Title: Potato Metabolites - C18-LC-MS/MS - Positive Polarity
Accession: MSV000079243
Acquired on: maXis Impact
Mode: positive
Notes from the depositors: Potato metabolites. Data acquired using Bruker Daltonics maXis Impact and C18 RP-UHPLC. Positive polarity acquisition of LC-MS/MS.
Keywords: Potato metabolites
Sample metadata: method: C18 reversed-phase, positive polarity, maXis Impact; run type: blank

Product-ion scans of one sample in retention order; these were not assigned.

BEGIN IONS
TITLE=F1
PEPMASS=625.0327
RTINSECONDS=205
245.938 2
269.935 2
287.948 2
289.941 2
290.927 2
331.952 3
349.961 1
351.961 2
393.969 5
413.974 3
415.973 4
455.986 4
457.977 2
475.994 5
477.987 8
478.988 2
540.005 16
541.010 4
558.017 6
559.018 2
622.029 100
623.032 43
END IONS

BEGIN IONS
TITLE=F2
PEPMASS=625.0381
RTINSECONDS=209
186.964 2
287.947 2
311.948 1
329.956 2
331.952 3
333.951 2
351.957 2
373.962 2
393.970 4
395.968 1
413.977 3
415.971 4
455.987 4
457.982 2
475.993 5
477.991 8
540.004 19
541.008 5
558.015 7
559.016 2
622.029 100
623.032 42
END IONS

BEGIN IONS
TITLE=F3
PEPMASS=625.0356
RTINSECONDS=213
125.993 2
290.924 2
331.955 5
333.946 2
349.965 1
351.957 3
393.969 5
413.975 4
414.976 2
415.971 3
416.966 1
455.987 3
457.985 2
475.992 4
477.987 7
478.992 1
540.005 18
541.008 5
558.017 5
559.019 2
622.029 100
623.030 40
END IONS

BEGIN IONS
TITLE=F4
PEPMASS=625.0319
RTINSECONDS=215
245.936 1
289.941 1
290.928 1
311.944 2
331.952 3
333.948 1
349.960 2
351.960 3
393.970 5
413.973 3
415.973 3
455.987 4
457.982 2
475.994 4
477.989 7
478.989 2
540.006 20
541.008 5
558.017 6
559.016 3
622.028 100
623.031 36
END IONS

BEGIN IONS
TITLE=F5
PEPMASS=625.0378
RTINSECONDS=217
267.941 1
289.941 2
290.930 2
292.926 1
329.961 1
331.954 3
351.957 3
353.952 1
393.971 4
413.977 3
415.973 3
455.984 3
457.982 1
475.994 4
477.988 6
478.992 2
540.005 17
541.008 5
558.015 4
559.018 1
622.028 100
623.030 36
END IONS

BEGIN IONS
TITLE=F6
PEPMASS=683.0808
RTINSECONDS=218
128.052 3
158.899 3
290.925 3
313.211 2
333.009 2
349.961 3
395.964 2
413.963 4
433.201 3
446.919 2
455.981 2
459.997 2
540.005 16
558.018 5
558.797 3
562.922 2
622.029 100
623.034 15
624.039 6
626.368 3
626.512 3
627.139 3
END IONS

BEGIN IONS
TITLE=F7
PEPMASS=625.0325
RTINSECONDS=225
245.935 1
269.936 2
287.946 1
289.942 3
329.959 1
331.953 3
351.959 2
393.970 3
395.968 1
413.975 3
415.970 2
455.984 3
457.979 1
475.993 3
477.989 7
478.985 2
540.005 17
541.007 5
558.016 5
559.018 1
622.028 100
623.031 39
END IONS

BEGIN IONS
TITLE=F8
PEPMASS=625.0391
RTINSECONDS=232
125.992 2
247.932 2
289.940 2
290.929 3
331.955 3
351.961 2
353.960 2
393.969 5
413.974 4
415.973 2
416.971 2
455.986 3
475.992 5
476.993 2
477.991 7
478.989 2
540.004 17
541.009 4
558.014 6
559.016 2
622.028 100
623.031 38
END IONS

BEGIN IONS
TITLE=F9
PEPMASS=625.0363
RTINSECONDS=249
245.935 2
269.936 1
289.943 3
291.936 2
331.952 3
351.959 2
352.945 1
373.966 1
393.970 7
413.975 4
415.973 2
455.987 4
475.992 5
477.000 2
477.989 7
478.989 2
540.005 18
541.008 3
558.014 6
559.015 2
622.028 100
623.031 38
END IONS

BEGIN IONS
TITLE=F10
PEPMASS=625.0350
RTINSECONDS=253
125.993 2
186.963 2
287.949 3
289.942 2
290.930 2
331.952 4
333.952 2
351.959 2
393.968 5
395.966 2
413.974 4
415.971 3
455.988 4
457.980 3
475.994 5
477.989 6
478.987 2
540.005 18
541.009 5
558.016 5
622.028 100
623.031 40
END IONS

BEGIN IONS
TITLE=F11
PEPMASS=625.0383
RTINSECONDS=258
125.993 2
247.935 2
269.938 2
289.942 2
292.922 2
309.948 1
331.953 3
333.946 2
393.969 6
413.976 3
415.973 4
455.987 4
457.985 2
475.995 4
477.989 9
478.984 2
540.005 17
541.007 5
558.015 8
559.021 2
622.028 100
623.031 39
END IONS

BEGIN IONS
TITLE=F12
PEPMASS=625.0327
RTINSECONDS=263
248.979 1
274.930 1
289.942 2
291.936 2
329.956 1
331.954 3
333.947 1
351.958 2
393.970 3
413.977 4
415.972 3
455.986 3
457.980 1
475.992 4
477.989 6
478.985 2
540.005 16
541.008 5
558.013 6
559.020 2
622.029 100
623.030 34
END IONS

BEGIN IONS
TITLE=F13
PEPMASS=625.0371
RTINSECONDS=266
274.930 2
289.942 2
292.926 1
309.951 1
331.953 3
351.959 3
393.969 6
395.972 2
413.977 3
415.971 3
455.986 4
456.992 2
457.984 2
475.992 6
477.990 6
478.988 2
540.005 17
541.006 5
558.016 7
559.020 2
622.029 100
623.031 40
END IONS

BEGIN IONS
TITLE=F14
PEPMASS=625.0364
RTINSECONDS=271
269.934 1
287.948 2
289.944 2
311.944 1
331.952 3
351.959 2
353.957 1
373.963 2
393.968 4
413.976 4
415.971 3
416.958 1
455.985 6
457.983 2
475.996 4
477.989 8
540.006 17
541.006 5
558.017 7
559.022 2
622.029 100
623.031 36
END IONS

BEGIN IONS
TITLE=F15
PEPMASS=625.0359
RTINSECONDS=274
125.992 1
269.935 1
289.942 2
311.946 1
331.954 2
351.958 4
354.945 2
393.969 5
395.967 1
413.978 4
415.970 3
455.986 4
457.984 2
475.993 3
477.990 7
478.993 2
540.004 21
541.009 4
558.016 7
559.017 2
622.028 100
623.031 37
END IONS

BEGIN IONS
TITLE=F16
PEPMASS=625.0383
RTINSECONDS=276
247.929 1
269.933 1
289.944 1
290.929 2
331.954 3
351.960 2
352.940 1
391.969 1
393.971 4
413.977 4
414.970 1
415.971 3
455.987 4
475.994 4
477.989 5
478.994 2
540.005 12
541.009 4
558.013 6
559.015 2
622.028 100
623.032 34
END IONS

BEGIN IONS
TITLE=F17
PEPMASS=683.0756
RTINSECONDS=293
136.077 4
160.100 4
162.050 5
237.146 4
289.942 4
333.942 4
336.946 5
351.938 4
352.946 5
398.865 3
477.987 4
497.980 4
526.572 4
540.002 13
542.204 4
543.037 4
558.016 6
560.043 4
602.060 4
622.030 100
623.024 15
624.043 9
END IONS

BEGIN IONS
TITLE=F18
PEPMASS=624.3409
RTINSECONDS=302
125.992 2
245.936 1
269.936 1
274.934 1
287.948 2
289.943 2
290.928 1
331.952 3
351.959 2
353.957 1
373.964 2
393.970 4
413.978 4
415.972 4
455.986 4
457.982 2
475.995 5
477.989 6
540.006 16
541.008 3
558.018 6
622.029 100
END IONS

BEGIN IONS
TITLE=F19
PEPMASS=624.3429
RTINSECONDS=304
269.936 1
274.932 1
287.949 1
289.942 2
331.953 3
351.961 1
393.970 3
413.976 3
415.971 2
455.987 4
457.985 1
475.993 5
477.988 6
478.989 1
540.005 14
541.009 3
558.016 4
559.018 1
622.029 100
END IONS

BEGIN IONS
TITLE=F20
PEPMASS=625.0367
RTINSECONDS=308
289.942 2
290.925 2
291.939 2
331.952 2
333.944 1
351.959 2
393.968 5
395.968 1
413.976 3
414.974 1
415.970 3
455.986 3
475.992 4
476.997 1
477.987 9
478.991 2
540.004 15
541.008 4
558.014 5
559.017 2
622.029 100
623.031 33
END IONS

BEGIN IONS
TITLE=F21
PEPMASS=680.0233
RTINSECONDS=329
162.981 5
169.052 5
173.115 6
175.035 10
195.081 6
201.133 6
203.051 5
231.110 9
238.978 5
292.906 7
331.972 5
382.055 5
475.977 6
540.012 6
540.141 6
552.947 5
558.010 6
603.149 5
622.025 100
622.207 6
623.029 14
644.795 6
END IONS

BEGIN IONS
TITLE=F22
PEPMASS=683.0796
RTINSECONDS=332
99.123 4
143.082 4
162.053 4
185.946 6
278.101 4
316.984 4
351.968 5
357.977 5
416.951 4
471.243 5
477.682 4
477.976 6
505.310 5
515.213 4
539.998 7
558.011 4
615.305 5
622.028 100
623.031 18
624.024 14
624.806 5
664.687 4
END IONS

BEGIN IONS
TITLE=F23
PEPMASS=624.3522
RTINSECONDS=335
125.989 1
247.934 1
287.946 2
289.943 1
290.927 1
331.951 3
351.958 2
352.942 1
353.955 1
391.974 1
393.971 4
413.978 3
415.971 2
455.985 4
457.982 1
475.994 3
477.987 7
478.989 1
540.004 15
541.006 3
558.016 6
622.029 100
END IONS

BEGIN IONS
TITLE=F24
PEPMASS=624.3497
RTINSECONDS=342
246.921 1
269.936 1
289.942 2
291.935 1
331.954 2
349.960 1
351.960 1
352.948 1
393.970 4
413.976 2
415.973 2
455.988 3
457.986 1
475.991 4
477.988 6
478.987 1
540.005 13
541.007 3
558.016 6
622.029 100
END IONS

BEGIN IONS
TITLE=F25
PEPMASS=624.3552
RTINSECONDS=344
269.938 1
289.943 1
290.928 1
291.938 1
331.954 3
333.949 1
351.957 2
353.957 1
373.967 1
391.975 1
393.968 5
413.975 2
415.973 3
455.988 3
457.985 1
475.994 4
477.988 6
478.986 1
540.005 14
541.010 2
558.014 4
622.029 100
END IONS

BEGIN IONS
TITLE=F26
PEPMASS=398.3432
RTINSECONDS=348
87.098 9
91.051 10
113.960 11
115.963 13
133.994 9
141.075 9
145.102 9
152.993 10
154.962 9
157.978 9
183.080 8
209.928 8
210.075 15
228.912 9
246.936 9
313.964 11
351.968 13
353.941 10
360.008 8
377.961 10
395.956 8
398.340 100
END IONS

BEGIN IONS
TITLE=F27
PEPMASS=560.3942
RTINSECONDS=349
83.065 12
110.074 6
129.097 7
157.010 7
170.999 9
231.056 6
243.995 7
244.135 6
256.141 8
268.177 6
268.943 7
277.097 8
277.160 7
287.938 8
288.117 6
314.144 7
322.123 8
331.183 7
341.697 7
357.955 7
390.778 6
560.394 100
END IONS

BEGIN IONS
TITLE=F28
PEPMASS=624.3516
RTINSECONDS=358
204.973 1
212.915 1
269.934 1
287.946 1
288.934 1
289.942 3
290.926 1
331.951 3
351.959 2
373.964 1
393.971 4
413.976 3
415.971 4
455.986 3
457.985 1
475.993 4
477.989 7
540.005 15
541.009 3
558.017 6
559.015 1
622.029 100
END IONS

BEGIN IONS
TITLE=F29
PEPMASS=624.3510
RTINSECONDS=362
245.937 1
287.947 1
291.938 1
311.946 1
331.953 2
333.948 1
351.958 1
393.971 4
395.967 2
413.975 2
415.973 3
455.987 4
457.983 1
475.993 4
477.989 7
478.988 1
540.004 16
541.010 3
558.014 7
559.018 1
622.029 100
END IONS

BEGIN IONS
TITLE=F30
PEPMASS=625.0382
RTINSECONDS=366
267.935 1
289.943 2
291.938 1
331.957 3
351.960 2
352.947 2
353.956 2
393.969 6
413.975 4
415.972 3
455.986 4
457.981 2
475.996 5
477.990 7
478.990 2
540.004 17
541.008 5
558.013 5
559.019 1
622.029 100
623.032 38
625.045 1
END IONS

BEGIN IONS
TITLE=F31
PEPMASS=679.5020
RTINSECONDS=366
84.082 11
110.071 9
111.042 8
120.080 19
129.105 10
136.075 11
158.105 10
159.090 12
189.124 11
221.127 9
249.150 8
261.151 9
309.929 9
313.052 8
334.927 8
416.781 8
490.778 8
563.243 8
565.279 9
606.837 8
622.028 100
623.031 17
END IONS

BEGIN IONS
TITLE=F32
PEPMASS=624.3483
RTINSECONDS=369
269.940 1
289.944 2
290.927 1
331.952 2
351.961 1
353.956 1
393.970 3
413.976 2
415.971 2
455.987 3
457.983 1
475.993 4
477.989 5
478.983 1
540.006 13
541.008 2
558.016 4
622.029 100
END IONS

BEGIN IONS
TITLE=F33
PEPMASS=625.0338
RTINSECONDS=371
186.970 2
269.937 1
274.930 1
289.942 2
309.955 2
331.952 3
352.952 1
393.970 3
395.966 2
413.977 3
415.970 3
455.989 3
457.984 3
475.994 3
477.990 7
478.987 2
540.006 15
541.008 6
558.016 6
559.016 1
622.029 100
623.031 35
END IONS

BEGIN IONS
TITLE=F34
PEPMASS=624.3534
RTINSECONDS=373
125.992 1
186.960 1
269.937 2
289.943 2
290.927 1
291.936 1
331.954 2
351.959 2
393.969 4
395.965 2
413.975 3
415.971 3
455.986 4
457.984 1
475.992 4
477.989 7
495.997 1
540.006 16
541.006 3
558.018 5
559.015 1
622.028 100
END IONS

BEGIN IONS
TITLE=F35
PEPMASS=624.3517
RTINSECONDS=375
245.936 1
287.946 1
289.941 2
290.924 1
331.954 2
351.959 1
353.954 2
393.971 3
413.974 2
415.971 2
455.987 4
457.984 1
475.992 4
477.989 5
540.006 15
541.006 2
558.018 5
622.029 100
END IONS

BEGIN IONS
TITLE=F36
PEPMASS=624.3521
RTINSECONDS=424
287.950 1
289.942 2
291.941 1
311.946 1
331.954 2
351.960 1
353.952 1
393.971 5
395.965 1
413.976 3
415.971 3
455.985 4
457.983 1
475.993 3
477.988 6
540.006 13
541.008 3
558.017 6
602.025 1
622.029 100
END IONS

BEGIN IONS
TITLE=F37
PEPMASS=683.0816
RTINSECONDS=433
129.100 7
130.092 5
130.107 5
164.990 5
171.072 7
175.124 5
186.125 5
199.182 6
207.959 4
339.968 4
390.479 7
427.480 6
441.287 6
520.281 5
538.813 6
540.010 13
541.027 6
558.013 6
622.027 100
623.034 18
624.030 9
663.990 5
END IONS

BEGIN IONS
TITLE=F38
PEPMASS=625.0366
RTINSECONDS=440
168.002 1
269.936 1
289.944 2
290.927 1
331.953 3
351.964 2
373.964 1
391.980 1
393.969 4
413.977 2
415.969 3
455.984 3
475.995 4
477.989 8
478.988 2
540.005 14
541.006 4
558.015 5
559.023 2
622.029 100
622.177 1
623.032 36
END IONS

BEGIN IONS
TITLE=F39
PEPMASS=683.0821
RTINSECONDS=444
86.095 6
103.017 6
131.005 4
143.011 6
147.048 5
168.983 4
176.065 4
274.973 4
301.023 4
328.169 5
331.954 4
352.066 4
472.076 4
488.319 4
489.053 4
540.005 11
541.972 6
557.872 5
558.028 4
569.817 4
622.026 100
623.027 18
END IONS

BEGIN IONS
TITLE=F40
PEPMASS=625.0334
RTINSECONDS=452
125.991 2
285.950 1
289.940 2
291.939 2
331.953 3
333.951 2
351.961 2
393.969 5
395.965 1
413.977 3
415.972 3
455.987 3
475.994 5
476.994 2
477.988 7
478.987 2
540.005 18
541.006 5
558.016 7
559.026 2
622.028 100
623.030 33
END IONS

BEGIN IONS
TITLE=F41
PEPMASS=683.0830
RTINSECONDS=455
101.107 5
115.052 5
163.047 5
251.122 5
258.095 5
285.014 5
304.052 5
373.003 5
397.857 5
400.945 5
415.994 6
423.219 6
517.839 4
522.319 5
558.046 5
622.028 100
622.880 6
623.032 23
624.035 10
626.498 5
635.849 4
652.649 5
END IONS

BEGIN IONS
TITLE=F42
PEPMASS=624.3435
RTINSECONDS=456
186.962 1
269.937 1
287.949 1
289.942 2
331.952 2
349.960 1
351.961 2
393.971 3
413.976 3
415.971 3
455.987 5
457.987 1
475.991 4
477.989 7
478.991 1
540.005 16
541.011 3
558.015 6
559.023 1
622.029 100
END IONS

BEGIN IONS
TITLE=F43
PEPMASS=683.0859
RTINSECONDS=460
116.065 6
130.997 5
155.080 5
165.115 5
182.972 5
189.227 7
282.886 5
286.930 6
289.915 5
349.979 6
368.027 6
393.976 5
413.273 5
428.918 5
462.735 5
478.997 5
517.187 5
540.005 16
558.027 6
622.029 100
623.031 21
635.187 5
END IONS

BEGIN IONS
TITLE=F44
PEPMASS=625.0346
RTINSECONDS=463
125.991 2
289.945 2
290.930 3
309.953 2
331.955 3
351.958 2
373.964 2
393.968 4
413.975 3
415.973 2
455.988 4
457.982 2
475.991 5
476.992 2
477.988 7
478.987 2
540.005 16
541.008 3
542.013 2
558.014 5
622.028 100
623.032 32
END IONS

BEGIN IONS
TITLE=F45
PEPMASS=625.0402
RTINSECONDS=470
267.941 2
269.936 2
289.942 2
291.941 2
331.953 3
351.960 2
353.953 2
393.968 6
413.976 3
415.971 2
455.989 3
457.980 2
475.994 5
476.994 2
477.991 6
478.989 2
540.004 14
541.008 5
558.016 6
559.019 2
622.028 100
623.030 38
END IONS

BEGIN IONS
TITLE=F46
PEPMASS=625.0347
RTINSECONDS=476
247.932 3
269.939 2
287.947 2
289.942 2
290.926 2
329.959 2
351.961 2
391.974 2
393.969 5
413.977 4
414.974 2
415.971 4
455.986 5
475.991 6
477.992 8
478.984 2
540.005 16
541.006 5
558.015 5
559.020 2
622.028 100
623.029 39
END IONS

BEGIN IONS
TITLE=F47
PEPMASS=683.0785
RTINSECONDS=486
84.081 10
101.081 9
133.978 8
166.980 5
217.136 6
298.005 6
351.961 5
352.969 6
378.917 6
395.007 6
415.967 8
452.298 5
468.204 6
479.013 6
516.270 5
540.001 11
553.138 6
622.027 100
622.183 6
623.030 17
624.038 9
642.942 5
END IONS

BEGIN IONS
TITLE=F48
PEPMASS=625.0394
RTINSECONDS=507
287.951 1
289.940 2
309.950 1
329.956 2
331.955 3
351.956 2
373.966 2
393.970 5
395.965 2
413.978 3
415.976 2
455.988 4
457.981 1
475.990 4
477.988 6
478.991 2
540.006 16
541.007 6
558.017 6
559.018 2
622.028 100
623.031 39
END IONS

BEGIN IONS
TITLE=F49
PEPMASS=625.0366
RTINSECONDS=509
247.935 2
289.941 2
290.932 2
291.937 2
329.958 2
331.951 2
351.957 2
393.971 3
413.977 4
414.970 2
415.971 4
455.986 5
457.984 2
475.991 5
477.988 8
478.989 2
540.004 14
541.008 4
558.019 7
622.028 100
622.156 2
623.031 43
END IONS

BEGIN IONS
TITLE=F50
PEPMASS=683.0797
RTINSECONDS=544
112.084 9
152.143 7
171.109 7
185.946 6
206.968 6
231.948 8
234.928 7
291.017 7
307.083 8
311.980 6
345.966 6
370.966 7
388.984 7
474.858 7
519.977 8
522.773 7
540.010 19
565.000 8
618.965 8
622.026 100
623.033 22
624.041 8
END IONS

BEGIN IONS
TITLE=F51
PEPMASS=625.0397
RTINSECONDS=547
287.947 2
289.945 2
290.925 2
309.949 2
311.950 2
331.953 2
333.946 2
351.962 1
393.971 5
413.977 3
415.971 3
455.986 4
457.981 1
475.992 4
477.987 7
478.985 2
540.005 18
541.010 5
558.015 6
559.024 2
622.028 100
623.031 38
END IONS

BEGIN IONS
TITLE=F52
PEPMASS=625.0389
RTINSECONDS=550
168.003 2
289.945 4
331.953 2
353.955 1
371.968 2
391.977 2
393.969 6
411.976 2
413.977 4
415.970 3
455.984 4
457.983 2
475.991 5
477.989 6
478.991 2
540.006 16
541.009 5
558.015 4
559.012 2
622.028 100
623.031 37
625.030 2
END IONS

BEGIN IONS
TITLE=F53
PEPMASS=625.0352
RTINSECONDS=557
247.932 2
269.935 3
289.943 3
291.939 2
331.950 5
333.944 2
351.963 2
354.939 2
373.968 2
393.969 6
413.976 3
415.970 3
455.987 5
475.991 4
477.989 8
478.986 2
540.007 18
541.011 5
558.014 5
559.014 3
622.028 100
623.030 42
END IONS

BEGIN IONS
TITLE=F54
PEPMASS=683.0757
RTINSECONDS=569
149.939 5
155.990 6
180.899 6
290.935 6
291.970 5
317.055 6
333.208 7
346.888 6
372.047 7
416.010 6
431.906 5
445.789 5
477.992 6
540.009 8
541.028 6
582.785 6
590.090 6
622.027 100
623.034 22
624.028 11
626.703 6
644.022 8
END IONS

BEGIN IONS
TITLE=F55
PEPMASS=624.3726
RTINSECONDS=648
248.985 1
269.935 2
289.943 1
291.938 2
331.954 3
351.960 2
352.944 1
391.978 1
393.969 4
395.963 2
413.979 3
414.966 1
415.971 4
455.987 3
457.980 2
475.993 4
477.990 6
478.983 2
540.006 16
541.013 3
558.017 6
622.028 100
END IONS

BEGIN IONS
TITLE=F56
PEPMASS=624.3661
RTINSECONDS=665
168.000 2
186.961 2
246.924 2
248.916 1
269.937 2
289.944 3
290.929 2
291.936 1
329.958 2
331.955 2
351.960 2
391.973 2
393.968 6
413.978 3
415.973 3
455.985 4
475.992 5
477.989 6
540.005 17
541.007 2
558.013 4
622.029 100
END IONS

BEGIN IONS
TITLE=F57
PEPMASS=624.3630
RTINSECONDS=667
125.992 1
269.938 2
274.933 1
287.948 1
289.943 1
309.952 2
331.952 2
349.962 1
351.963 2
393.969 4
395.968 1
413.976 2
415.972 3
455.985 2
457.983 1
475.995 4
477.989 6
478.988 2
540.007 13
541.008 3
558.014 5
622.029 100
END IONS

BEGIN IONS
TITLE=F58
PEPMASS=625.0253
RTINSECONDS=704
288.938 2
329.956 2
331.955 2
333.954 2
351.961 3
393.970 5
394.968 2
395.963 2
413.976 3
415.972 2
455.984 4
457.976 2
475.993 5
477.990 7
478.988 2
540.005 21
541.011 6
542.010 2
558.015 5
559.021 2
622.028 100
623.031 36
END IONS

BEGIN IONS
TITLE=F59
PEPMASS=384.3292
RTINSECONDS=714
109.100 9
132.041 7
132.965 6
157.098 11
162.983 6
163.108 7
182.148 6
184.878 4
199.140 6
223.086 5
227.995 5
257.945 6
259.916 5
261.984 6
317.809 7
344.330 5
346.347 5
381.331 10
382.335 8
384.328 100
END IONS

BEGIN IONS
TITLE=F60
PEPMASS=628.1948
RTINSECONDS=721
149.043 11
207.031 10
223.062 70
224.063 15
225.046 35
226.044 12
266.998 21
281.051 21
282.050 12
285.011 47
297.086 14
299.062 46
300.065 10
301.061 14
341.012 13
355.069 100
356.071 33
357.068 25
359.028 25
371.100 15
373.095 11
429.090 15
END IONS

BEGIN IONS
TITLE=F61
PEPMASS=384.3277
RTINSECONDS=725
95.015 10
117.085 6
125.061 10
126.963 6
129.032 9
132.051 8
147.080 11
149.117 7
172.104 6
193.007 6
202.094 6
243.821 6
282.137 8
286.133 8
313.158 6
323.130 6
351.282 9
364.321 9
373.983 10
381.363 7
382.335 9
384.328 100
END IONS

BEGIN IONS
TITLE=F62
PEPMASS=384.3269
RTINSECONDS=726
91.023 11
107.060 4
115.967 6
135.115 4
145.047 9
147.017 7
184.889 4
198.142 6
203.912 4
264.132 5
295.310 7
310.826 4
313.841 9
342.153 6
344.337 11
364.321 5
382.246 8
382.329 13
382.418 3
384.327 100
END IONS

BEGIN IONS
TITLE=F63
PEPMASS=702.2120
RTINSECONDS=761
207.029 26
223.063 77
224.065 24
225.043 23
226.043 19
266.998 26
281.050 24
285.008 35
299.060 26
301.069 15
341.021 19
342.023 26
355.070 100
356.072 34
357.064 20
359.031 45
360.023 40
361.024 15
371.098 35
373.091 19
429.087 18
431.087 23
END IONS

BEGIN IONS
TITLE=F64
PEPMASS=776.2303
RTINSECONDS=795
114.063 11
207.039 18
209.007 12
215.008 13
223.066 31
225.054 14
281.049 21
285.012 21
287.023 12
299.064 40
300.065 13
355.070 100
355.956 13
356.071 13
359.036 23
361.107 16
371.108 16
373.089 12
429.087 13
430.093 16
445.113 23
503.100 11
END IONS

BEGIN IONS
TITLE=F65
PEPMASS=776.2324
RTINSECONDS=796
147.065 10
149.045 13
223.063 38
224.065 10
226.051 9
267.001 11
281.052 31
285.009 23
298.085 9
299.061 36
300.058 9
303.018 9
341.017 21
355.068 100
356.066 27
357.066 30
358.063 12
359.028 28
371.101 29
372.099 10
429.088 21
504.113 9
END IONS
